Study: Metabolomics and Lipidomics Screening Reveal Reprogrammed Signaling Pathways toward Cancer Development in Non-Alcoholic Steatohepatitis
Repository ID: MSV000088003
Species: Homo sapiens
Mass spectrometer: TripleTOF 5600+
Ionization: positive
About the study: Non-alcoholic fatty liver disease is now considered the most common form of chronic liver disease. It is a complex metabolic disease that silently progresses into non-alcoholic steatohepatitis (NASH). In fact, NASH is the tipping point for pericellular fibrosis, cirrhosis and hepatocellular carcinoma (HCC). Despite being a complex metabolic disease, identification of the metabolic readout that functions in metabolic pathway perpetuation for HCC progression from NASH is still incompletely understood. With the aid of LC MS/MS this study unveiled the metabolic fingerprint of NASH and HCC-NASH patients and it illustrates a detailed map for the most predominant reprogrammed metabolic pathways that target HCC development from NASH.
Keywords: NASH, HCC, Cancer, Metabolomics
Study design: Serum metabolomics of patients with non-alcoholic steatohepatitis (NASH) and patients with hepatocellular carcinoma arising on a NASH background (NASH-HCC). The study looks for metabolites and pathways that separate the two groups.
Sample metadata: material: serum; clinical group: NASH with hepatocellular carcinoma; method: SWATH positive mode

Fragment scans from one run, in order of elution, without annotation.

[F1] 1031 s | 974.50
* 534.299|100
* 518.321|37
* 535.303|26
* 475.225|17
* 958.583|17
* 536.301|16
* 968.565|15
* 616.175|14
* 964.339|11
* 496.344|11
* 959.614|10
* 972.144|10
* 970.608|10
* 959.968|10
* 955.178|10
* 824.018|9
* 971.316|9
* 962.157|9
* 965.578|9
* 954.637|9
* 957.621|8
* 960.442|8

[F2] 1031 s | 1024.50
* 534.293|100
* 616.177|31
* 535.294|24
* 1013.672|21
* 1015.664|19
* 1014.646|16
* 518.324|15
* 1009.547|15
* 617.179|14
* 536.303|10
* 1021.559|10
* 558.295|10
* 520.335|8
* 1006.721|8
* 537.299|8
* 1016.680|8
* 1015.591|8
* 1013.394|8
* 1019.433|7
* 475.225|7
* 1003.605|7
* 1019.603|6

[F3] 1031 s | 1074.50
* 534.291|100
* 535.302|30
* 518.323|24
* 1062.005|22
* 616.182|18
* 558.299|17
* 1069.722|15
* 1070.333|15
* 1068.653|15
* 1064.358|15
* 1053.637|15
* 617.186|15
* 1062.663|14
* 1052.560|14
* 1054.636|14
* 519.321|13
* 1060.401|13
* 1072.539|13
* 1056.493|11
* 1071.105|11
* 1063.299|10
* 1059.912|10

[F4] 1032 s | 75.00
* 59.051|100
* 69.045|17
* 60.081|12
* 61.037|10
* 72.045|8
* 53.004|7
* 56.049|6
* 70.065|6
* 53.039|5
* 57.057|5
* 72.081|5
* 54.035|3
* 60.045|3
* 51.020|2
* 58.061|2
* 55.054|2

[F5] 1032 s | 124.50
* 118.085|100
* 58.064|63
* 59.049|31
* 72.080|24
* 73.063|22
* 59.071|19
* 119.089|17
* 121.029|17
* 65.038|16
* 122.096|14
* 108.080|12
* 106.064|12
* 93.065|11
* 91.054|11
* 92.051|10
* 107.074|9
* 79.054|9
* 89.056|9
* 77.037|8
* 121.088|8
* 100.075|8
* 116.074|8

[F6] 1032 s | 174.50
* 158.154|100
* 149.025|76
* 135.046|40
* 73.065|26
* 170.097|25
* 105.072|24
* 59.050|23
* 135.104|22
* 162.118|22
* 93.066|21
* 163.040|20
* 133.066|19
* 160.107|19
* 151.113|19
* 159.098|19
* 157.095|18
* 155.115|18
* 163.121|17
* 107.083|17
* 146.080|16
* 107.048|16
* 55.056|16

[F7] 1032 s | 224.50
* 205.161|100
* 149.024|90
* 220.184|47
* 165.057|26
* 177.054|25
* 159.065|23
* 93.070|21
* 206.166|21
* 133.101|20
* 219.175|20
* 207.169|20
* 141.003|19
* 73.066|18
* 91.056|18
* 217.105|18
* 129.067|17
* 177.129|17
* 214.090|17
* 200.199|16
* 150.027|16
* 119.087|16
* 145.105|16

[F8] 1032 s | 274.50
* 149.023|100
* 223.133|41
* 150.026|11
* 265.143|10
* 224.136|9
* 205.086|6
* 121.027|6
* 135.043|5
* 256.301|4
* 167.070|4
* 153.052|3
* 57.070|3
* 197.116|3
* 251.202|2
* 270.311|2
* 266.146|2
* 201.043|2

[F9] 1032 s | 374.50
* 149.023|100
* 351.189|36
* 355.086|34
* 353.198|33
* 365.292|27
* 372.313|22
* 311.208|22
* 352.202|21
* 371.105|21
* 293.209|21
* 367.208|18
* 325.249|17
* 345.222|17
* 135.120|17
* 147.070|16
* 129.053|16
* 85.028|15
* 341.238|15
* 143.088|15
* 147.116|14
* 368.358|14
* 358.312|14

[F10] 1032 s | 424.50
* 408.326|100
* 403.235|66
* 422.329|65
* 391.317|63
* 404.270|63
* 415.327|61
* 416.326|60
* 397.308|60
* 385.269|59
* 185.120|58
* 412.261|54
* 421.226|50
* 277.216|48
* 147.078|47
* 401.142|46
* 410.316|44
* 406.286|44
* 149.024|43
* 421.339|42
* 341.013|39
* 421.281|37
* 415.269|37

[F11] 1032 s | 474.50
* 184.073|100
* 185.077|17
* 125.000|4
* 313.275|3
* 341.020|2
* 186.078|2
* 86.095|2

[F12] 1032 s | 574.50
* 558.297|100
* 559.297|41
* 560.302|26
* 499.218|21
* 518.314|16
* 568.340|14
* 496.341|14
* 184.072|14
* 570.328|12
* 555.229|12
* 534.291|11
* 567.332|10
* 227.198|10
* 554.400|10
* 571.357|10
* 566.318|10
* 561.310|9
* 569.352|9
* 559.152|9
* 104.105|8
* 520.340|8
* 339.288|8

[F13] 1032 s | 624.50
* 616.176|100
* 617.180|45
* 534.292|12
* 610.183|12
* 611.180|11
* 618.178|10
* 614.176|10
* 557.159|9
* 355.067|7
* 612.183|6
* 615.187|4
* 535.298|3
* 620.285|3
* 619.373|3
* 356.070|3
* 608.226|3
* 281.051|2
* 606.335|2
* 619.186|2
* 475.222|2
* 357.071|2
* 558.167|2

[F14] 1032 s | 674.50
* 616.174|100
* 617.177|49
* 654.134|25
* 534.293|21
* 663.405|15
* 610.137|10
* 655.135|10
* 618.187|9
* 614.177|8
* 672.161|7
* 535.298|6
* 227.198|6
* 661.175|6
* 638.156|6
* 664.407|5
* 665.409|5
* 659.229|5
* 615.185|5
* 661.271|5
* 429.089|5
* 341.018|5
* 475.224|4

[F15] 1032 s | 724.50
* 534.300|100
* 707.438|91
* 655.143|78
* 708.452|50
* 616.187|49
* 701.153|37
* 704.362|36
* 722.416|34
* 656.135|33
* 703.412|32
* 227.202|31
* 701.395|31
* 673.146|30
* 702.138|29
* 719.465|27
* 709.449|27
* 617.182|27
* 711.425|26
* 706.375|25
* 710.424|23
* 719.966|23
* 705.406|23

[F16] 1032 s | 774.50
* 534.294|100
* 759.231|47
* 752.462|42
* 751.463|41
* 616.173|38
* 518.323|34
* 767.452|32
* 535.310|27
* 617.176|25
* 758.209|24
* 227.200|21
* 760.240|19
* 459.255|18
* 765.457|17
* 753.400|13
* 756.435|12
* 768.483|12
* 763.474|12
* 761.208|11
* 760.536|11
* 758.075|11
* 133.086|10

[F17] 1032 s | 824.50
* 534.296|100
* 518.317|39
* 535.292|29
* 536.300|15
* 818.585|14
* 475.224|12
* 617.172|12
* 808.498|12
* 616.173|11
* 807.523|10
* 814.564|10
* 519.320|9
* 810.474|8
* 820.255|7
* 812.499|7
* 633.578|7
* 806.514|7
* 581.482|7
* 818.458|6
* 804.506|6
* 820.595|6
* 459.245|6

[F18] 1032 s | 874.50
* 534.297|100
* 616.181|60
* 535.296|42
* 617.173|30
* 518.322|25
* 853.200|24
* 475.228|23
* 868.440|23
* 871.514|21
* 856.522|19
* 864.606|17
* 536.304|16
* 854.372|15
* 855.566|14
* 862.511|14
* 851.509|12
* 592.258|11
* 865.691|11
* 870.550|10
* 870.313|10
* 852.366|10
* 861.472|10

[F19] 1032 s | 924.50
* 534.296|100
* 535.300|25
* 616.185|23
* 518.326|20
* 915.519|17
* 654.146|14
* 921.505|13
* 610.141|12
* 475.219|12
* 304.302|12
* 536.300|12
* 909.474|12
* 696.373|11
* 903.603|10
* 617.171|10
* 922.027|10
* 920.618|10
* 911.555|10
* 914.036|9
* 907.262|9
* 907.986|9
* 905.561|8

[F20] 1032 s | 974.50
* 534.294|100
* 535.306|31
* 518.320|31
* 954.604|19
* 536.291|18
* 475.219|17
* 958.173|16
* 964.547|16
* 960.532|16
* 961.367|15
* 955.482|14
* 963.923|14
* 616.177|13
* 972.470|12
* 962.700|12
* 519.332|12
* 676.401|12
* 964.335|11
* 537.286|11
* 972.134|11
* 960.374|11
* 956.171|11

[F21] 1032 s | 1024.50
* 534.295|100
* 616.175|38
* 1015.662|23
* 617.174|22
* 535.295|20
* 518.323|18
* 1019.755|13
* 1004.571|12
* 958.132|11
* 1013.654|11
* 1014.674|11
* 1016.633|10
* 1016.679|10
* 1019.539|10
* 1004.379|10
* 519.324|10
* 1003.629|9
* 1002.403|9
* 1020.625|8
* 1017.348|8
* 1017.609|8
* 536.302|8

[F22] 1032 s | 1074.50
* 534.296|100
* 535.300|23
* 518.335|14
* 616.182|14
* 1059.599|13
* 1068.674|13
* 475.212|11
* 1056.990|11
* 1062.339|9
* 1070.642|9
* 1062.646|9
* 1055.640|9
* 1051.478|9
* 924.219|9
* 496.345|8
* 536.290|8
* 1064.498|7
* 1064.879|7
* 1065.256|7
* 1063.519|7
* 1069.436|7
* 1067.510|7

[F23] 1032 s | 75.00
* 59.050|100
* 69.045|21
* 53.037|16
* 60.081|13
* 70.067|11
* 61.029|11
* 67.056|10
* 58.028|9
* 60.043|8
* 53.003|8
* 73.064|5
* 72.047|5
* 58.068|5
* 56.050|4
* 60.060|4
* 72.080|3
* 67.987|2
* 55.056|2
* 52.030|2
* 51.024|2

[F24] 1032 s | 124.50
* 118.088|100
* 58.066|57
* 73.066|29
* 72.082|24
* 65.039|20
* 59.073|19
* 59.050|17
* 108.081|14
* 122.098|13
* 121.030|12
* 91.056|12
* 119.090|12
* 77.039|11
* 120.086|11
* 55.055|9
* 121.081|9
* 107.072|8
* 74.065|8
* 80.051|7
* 93.059|7
* 92.055|7
* 114.091|7

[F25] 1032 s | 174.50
* 149.023|100
* 158.153|94
* 73.066|44
* 135.045|33
* 163.039|30
* 135.103|26
* 162.115|25
* 133.066|23
* 170.099|22
* 105.069|19
* 153.094|18
* 161.102|16
* 159.154|15
* 112.897|15
* 107.051|14
* 89.061|14
* 57.071|14
* 151.112|14
* 157.085|14
* 152.143|14
* 102.094|13
* 65.039|13

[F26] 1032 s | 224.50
* 149.024|100
* 205.157|99
* 165.054|31
* 220.180|29
* 91.054|26
* 217.107|22
* 159.063|22
* 219.175|21
* 119.087|20
* 135.045|19
* 175.150|18
* 95.084|18
* 129.069|17
* 158.030|14
* 222.114|14
* 177.056|14
* 145.100|14
* 204.141|14
* 163.081|13
* 206.161|13
* 131.086|13
* 73.064|13

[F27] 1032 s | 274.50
* 149.022|100
* 223.132|37
* 150.024|16
* 265.141|9
* 256.296|6
* 205.086|6
* 121.027|5
* 224.136|4
* 135.041|4
* 153.053|3
* 167.068|3
* 57.068|3
* 270.317|3
* 270.278|2
* 266.146|2
* 251.197|2

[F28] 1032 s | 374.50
* 149.024|100
* 351.196|58
* 365.283|46
* 355.072|30
* 129.055|24
* 359.223|24
* 353.202|24
* 367.241|24
* 361.258|23
* 85.029|22
* 372.315|21
* 352.206|17
* 333.212|17
* 112.897|17
* 367.201|16
* 371.105|16
* 371.314|15
* 341.097|15
* 133.096|14
* 135.116|14
* 360.257|13
* 353.261|13

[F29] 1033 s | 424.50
* 147.081|100
* 422.323|99
* 408.332|98
* 403.241|77
* 415.311|73
* 411.282|72
* 207.030|67
* 397.311|67
* 149.024|64
* 277.214|63
* 394.333|57
* 421.234|57
* 373.275|56
* 112.896|55
* 379.199|54
* 151.105|51
* 341.236|48
* 133.095|47
* 161.134|47
* 406.266|43
* 400.321|41
* 179.109|41

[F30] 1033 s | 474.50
* 184.072|100
* 185.076|11
* 124.999|3

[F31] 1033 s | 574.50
* 558.300|100
* 559.299|41
* 496.342|25
* 499.225|23
* 184.074|20
* 560.297|17
* 563.330|16
* 562.305|16
* 570.353|16
* 568.339|15
* 518.326|15
* 561.309|13
* 559.482|13
* 555.239|12
* 534.299|11
* 227.201|10
* 283.176|10
* 553.326|9
* 569.331|9
* 554.426|9
* 531.375|8
* 339.292|8

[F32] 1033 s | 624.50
* 616.176|100
* 617.179|52
* 610.187|14
* 618.182|12
* 534.296|12
* 614.182|11
* 557.162|10
* 355.071|10
* 611.180|9
* 612.187|8
* 619.385|4
* 558.167|4
* 615.180|4
* 613.178|4
* 356.073|3
* 535.299|3
* 619.178|2
* 622.403|2
* 621.302|2
* 620.292|2
* 536.293|2
* 221.083|2

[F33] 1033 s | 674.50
* 616.176|100
* 617.177|42
* 654.131|28
* 534.296|19
* 663.404|17
* 618.178|14
* 661.181|11
* 664.416|10
* 610.142|9
* 429.087|8
* 655.142|8
* 614.182|8
* 672.139|7
* 661.288|6
* 638.162|6
* 227.200|5
* 535.300|5
* 667.425|5
* 639.162|5
* 653.420|4
* 341.016|4
* 430.092|4

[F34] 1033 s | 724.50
* 707.423|100
* 534.292|96
* 655.134|65
* 616.177|43
* 656.143|43
* 535.294|41
* 701.149|36
* 227.201|34
* 617.184|27
* 702.360|27
* 709.438|26
* 702.145|25
* 708.428|22
* 719.956|21
* 712.460|21
* 518.319|21
* 719.456|20
* 710.431|20
* 611.157|19
* 721.415|19
* 705.438|19
* 610.135|18

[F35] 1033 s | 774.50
* 534.292|100
* 751.451|74
* 767.449|74
* 616.176|56
* 758.215|54
* 752.467|48
* 759.222|48
* 768.467|45
* 535.293|35
* 753.441|33
* 763.478|31
* 754.454|31
* 518.320|30
* 475.212|28
* 764.485|25
* 751.393|25
* 617.179|25
* 766.438|23
* 769.457|22
* 760.209|21
* 227.199|19
* 765.454|19

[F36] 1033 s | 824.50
* 534.301|100
* 518.321|50
* 616.181|20
* 818.580|19
* 535.302|18
* 821.501|18
* 812.509|16
* 808.005|16
* 519.329|14
* 811.382|13
* 819.597|12
* 807.487|12
* 820.620|11
* 617.172|11
* 475.219|11
* 536.305|9
* 819.344|8
* 459.246|8
* 811.495|8
* 806.979|8
* 660.426|8
* 817.424|8

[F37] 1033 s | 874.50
* 534.297|100
* 616.172|48
* 518.328|24
* 869.494|18
* 617.193|17
* 535.304|17
* 475.224|15
* 851.511|14
* 852.542|14
* 858.554|12
* 870.535|11
* 304.306|10
* 872.568|9
* 859.458|9
* 850.438|9
* 862.508|9
* 856.523|8
* 850.987|8
* 336.683|8
* 868.448|8
* 870.487|8
* 866.526|8

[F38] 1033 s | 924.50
* 534.292|100
* 616.176|27
* 535.301|22
* 918.613|22
* 304.297|22
* 518.319|20
* 536.292|19
* 917.562|18
* 920.478|16
* 921.499|15
* 617.176|15
* 906.266|15
* 694.384|14
* 752.320|13
* 906.517|12
* 911.408|12
* 903.478|11
* 912.502|11
* 558.295|10
* 909.417|10
* 905.959|10
* 905.520|10

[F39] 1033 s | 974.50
* 534.295|100
* 518.317|39
* 535.302|36
* 968.585|33
* 616.174|24
* 536.307|23
* 968.517|22
* 959.522|21
* 972.095|21
* 519.341|19
* 496.345|18
* 964.183|17
* 955.530|17
* 694.374|14
* 970.612|14
* 963.480|14
* 967.520|14
* 971.661|13
* 964.521|13
* 696.373|13
* 960.603|13
* 958.599|13

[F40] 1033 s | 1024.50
* 534.293|100
* 616.181|37
* 617.179|25
* 1013.634|23
* 535.292|23
* 1017.582|17
* 518.331|17
* 1021.627|11
* 1021.511|11
* 1016.414|10
* 1015.689|10
* 1016.610|9
* 1014.272|9
* 1008.636|9
* 1005.324|9
* 1001.363|8
* 1014.591|8
* 1008.526|8
* 1004.542|8
* 1014.675|7
* 1011.602|7
* 1005.527|7

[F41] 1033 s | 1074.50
* 534.296|100
* 535.301|28
* 1069.649|25
* 1053.583|24
* 518.325|22
* 1055.322|17
* 1057.416|17
* 1052.266|16
* 1055.617|15
* 536.303|13
* 1068.610|13
* 1058.334|13
* 1070.531|12
* 475.221|12
* 1063.538|12
* 558.293|11
* 1056.586|11
* 1061.641|11
* 1068.675|11
* 1059.434|11
* 1055.559|11
* 1066.644|11

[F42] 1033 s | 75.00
* 59.050|100
* 69.044|29
* 53.003|15
* 70.065|10
* 60.082|9
* 61.038|9
* 60.053|6
* 72.082|5
* 53.038|4
* 51.022|3
* 58.031|3
* 58.062|3
* 72.045|3
* 54.002|3
* 54.039|3
* 65.036|2
* 56.049|2

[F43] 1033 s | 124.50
* 118.086|100
* 58.066|55
* 73.065|37
* 59.050|32
* 72.083|23
* 65.039|22
* 122.097|20
* 114.093|19
* 121.030|17
* 59.073|16
* 91.053|13
* 108.081|11
* 89.061|11
* 55.054|11
* 115.066|10
* 79.052|10
* 93.058|9
* 100.077|9
* 121.089|7
* 119.089|7
* 77.039|7
* 107.076|7

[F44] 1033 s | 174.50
* 149.022|100
* 158.154|97
* 135.044|70
* 163.040|39
* 169.084|28
* 107.048|27
* 162.116|26
* 65.038|25
* 105.070|25
* 156.082|23
* 73.065|23
* 157.091|23
* 133.099|23
* 93.069|22
* 77.038|21
* 161.100|21
* 150.030|21
* 117.060|20
* 159.068|18
* 170.097|18
* 167.069|18
* 152.141|18

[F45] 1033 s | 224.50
* 149.023|100
* 205.156|81
* 159.064|32
* 220.180|30
* 207.163|30
* 165.051|29
* 217.109|24
* 145.099|23
* 221.164|23
* 93.069|22
* 91.051|22
* 177.054|20
* 77.037|20
* 177.126|19
* 95.083|18
* 222.107|18
* 119.084|18
* 214.093|17
* 215.165|17
* 73.065|17
* 133.098|16
* 203.145|16

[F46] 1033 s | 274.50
* 149.023|100
* 223.133|31
* 150.026|20
* 256.300|8
* 205.088|6
* 265.142|6
* 224.134|5
* 57.069|3
* 121.029|3
* 201.047|3
* 167.066|2
* 167.033|2
* 135.043|2
* 197.118|2
* 266.155|2

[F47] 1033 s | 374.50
* 149.024|100
* 355.076|48
* 365.291|44
* 351.198|38
* 367.221|38
* 85.028|31
* 361.240|28
* 175.131|27
* 267.002|27
* 355.183|26
* 371.110|26
* 356.079|26
* 129.055|25
* 372.309|25
* 337.267|24
* 112.895|23
* 359.223|23
* 365.233|22
* 353.201|21
* 199.925|19
* 363.162|19
* 354.287|18

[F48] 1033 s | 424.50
* 408.319|100
* 422.334|89
* 397.312|89
* 147.080|76
* 403.243|74
* 179.107|68
* 277.217|67
* 409.329|59
* 422.257|58
* 420.326|58
* 415.318|56
* 416.319|55
* 411.247|50
* 185.118|50
* 199.164|49
* 235.100|48
* 407.247|44
* 410.285|43
* 403.328|43
* 149.023|42
* 318.923|42
* 293.202|41

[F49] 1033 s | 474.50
* 184.072|100
* 185.076|10
* 124.999|4
* 313.273|2

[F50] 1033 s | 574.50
* 558.290|100
* 559.297|27
* 184.072|23
* 563.317|22
* 560.303|22
* 496.339|20
* 570.359|19
* 499.227|18
* 568.339|17
* 569.330|16
* 555.235|13
* 518.323|13
* 534.289|12
* 553.314|12
* 283.176|12
* 557.309|11
* 567.314|11
* 525.236|11
* 227.200|11
* 556.229|10
* 571.369|10
* 554.424|9

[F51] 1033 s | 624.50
* 616.178|100
* 617.182|58
* 610.185|15
* 557.162|15
* 618.180|12
* 534.296|12
* 611.185|11
* 355.073|10
* 614.176|10
* 558.167|7
* 612.185|6
* 619.384|6
* 356.072|4
* 535.296|4
* 281.051|4
* 621.376|3
* 327.202|3
* 613.191|3
* 619.183|3
* 221.084|3
* 615.187|3
* 608.237|3

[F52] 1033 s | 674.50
* 616.177|100
* 617.179|60
* 654.129|32
* 534.294|22
* 663.411|18
* 655.149|13
* 618.187|13
* 672.146|12
* 614.180|12
* 664.417|11
* 661.182|8
* 610.143|8
* 429.089|7
* 638.167|7
* 661.282|7
* 227.200|6
* 535.307|6
* 475.223|6
* 341.018|6
* 557.162|6
* 656.162|5
* 655.346|5

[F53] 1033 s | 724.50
* 534.299|100
* 616.177|100
* 707.428|98
* 708.422|79
* 701.147|76
* 655.132|72
* 719.466|65
* 227.200|51
* 709.436|44
* 535.294|44
* 705.428|42
* 711.451|37
* 611.151|36
* 721.369|34
* 702.375|32
* 704.411|32
* 702.149|28
* 617.186|27
* 720.457|26
* 654.134|25
* 674.221|24
* 710.312|23

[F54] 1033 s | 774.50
* 534.289|100
* 616.176|68
* 751.452|65
* 758.221|54
* 760.212|41
* 752.464|39
* 617.173|39
* 759.235|31
* 518.319|29
* 754.466|29
* 535.298|28
* 763.498|25
* 767.462|25
* 761.213|24
* 757.460|22
* 227.199|21
* 536.288|21
* 475.219|19
* 764.417|19
* 768.456|18
* 755.481|18
* 769.338|17

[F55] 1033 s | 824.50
* 534.295|100
* 518.322|27
* 535.306|22
* 616.188|16
* 475.222|15
* 817.544|14
* 818.595|11
* 536.295|11
* 807.523|11
* 617.171|11
* 820.612|10
* 800.497|9
* 519.334|8
* 819.370|8
* 808.017|8
* 819.562|7
* 822.534|7
* 558.290|7
* 809.472|7
* 812.437|7
* 806.451|7
* 814.443|7

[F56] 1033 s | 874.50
* 534.294|100
* 616.177|54
* 535.301|29
* 870.430|19
* 475.215|19
* 852.528|18
* 617.181|16
* 518.321|16
* 856.445|16
* 536.296|15
* 857.404|14
* 854.414|13
* 860.614|12
* 851.499|12
* 855.431|12
* 851.457|11
* 850.467|11
* 872.468|11
* 304.306|11
* 863.636|10
* 868.478|10
* 519.333|10

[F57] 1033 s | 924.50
* 534.290|100
* 616.178|32
* 535.296|22
* 518.330|22
* 304.298|21
* 921.987|20
* 908.033|20
* 536.292|19
* 617.175|18
* 906.608|16
* 919.478|16
* 901.594|15
* 768.312|13
* 916.464|13
* 921.455|13
* 906.262|12
* 808.331|12
* 770.277|12
* 908.298|11
* 904.434|11
* 906.533|11
* 806.299|11

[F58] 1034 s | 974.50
* 534.290|100
* 518.319|34
* 535.293|29
* 536.299|16
* 616.179|14
* 952.520|13
* 965.513|12
* 965.338|12
* 958.159|11
* 957.548|11
* 959.531|11
* 902.167|10
* 969.617|10
* 951.077|10
* 496.331|10
* 617.186|9
* 967.924|9
* 966.865|9
* 955.384|9
* 962.148|9
* 955.728|9
* 475.218|8

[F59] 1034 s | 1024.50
* 534.293|100
* 616.176|53
* 535.291|30
* 617.181|27
* 1020.082|25
* 475.228|19
* 1016.904|17
* 1006.647|16
* 1007.635|15
* 1004.485|14
* 518.311|13
* 1008.061|13
* 1004.866|13
* 1002.343|13
* 1012.616|12
* 536.299|12
* 1006.058|12
* 1006.490|10
* 1015.681|10
* 1006.120|10
* 1000.949|10
* 873.979|10

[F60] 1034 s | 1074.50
* 534.293|100
* 535.304|33
* 1062.568|21
* 1053.550|20
* 1067.678|19
* 1053.636|19
* 1064.447|18
* 1065.593|15
* 536.300|15
* 616.175|13
* 1067.296|13
* 916.950|12
* 1069.333|11
* 1061.243|11
* 1071.608|11
* 1060.919|11
* 1053.077|11
* 1052.583|11
* 617.182|11
* 1067.567|11
* 1054.191|10
* 928.257|9

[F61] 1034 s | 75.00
* 59.050|100
* 61.034|17
* 69.046|14
* 72.082|13
* 53.002|9
* 60.050|9
* 70.067|7
* 51.024|7
* 60.080|7
* 58.029|6
* 67.054|4
* 54.006|4
* 65.039|4
* 53.038|3
* 56.051|3
* 55.053|3

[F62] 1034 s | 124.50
* 118.086|100
* 58.065|85
* 65.038|28
* 59.049|26
* 121.029|25
* 59.072|25
* 73.064|20
* 72.080|17
* 119.091|13
* 114.090|13
* 122.095|12
* 108.080|12
* 77.039|11
* 80.048|11
* 121.085|9
* 106.067|9
* 91.055|9
* 92.053|8
* 100.077|8
* 117.058|8
* 81.065|7
* 60.044|6

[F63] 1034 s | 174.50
* 158.152|100
* 149.022|89
* 135.042|48
* 73.064|42
* 162.113|39
* 158.098|27
* 135.103|27
* 91.053|26
* 131.084|24
* 163.038|24
* 59.048|23
* 81.069|20
* 105.068|20
* 121.028|19
* 171.150|19
* 159.156|19
* 148.108|19
* 130.067|19
* 102.092|18
* 150.026|18
* 89.058|18
* 117.058|17
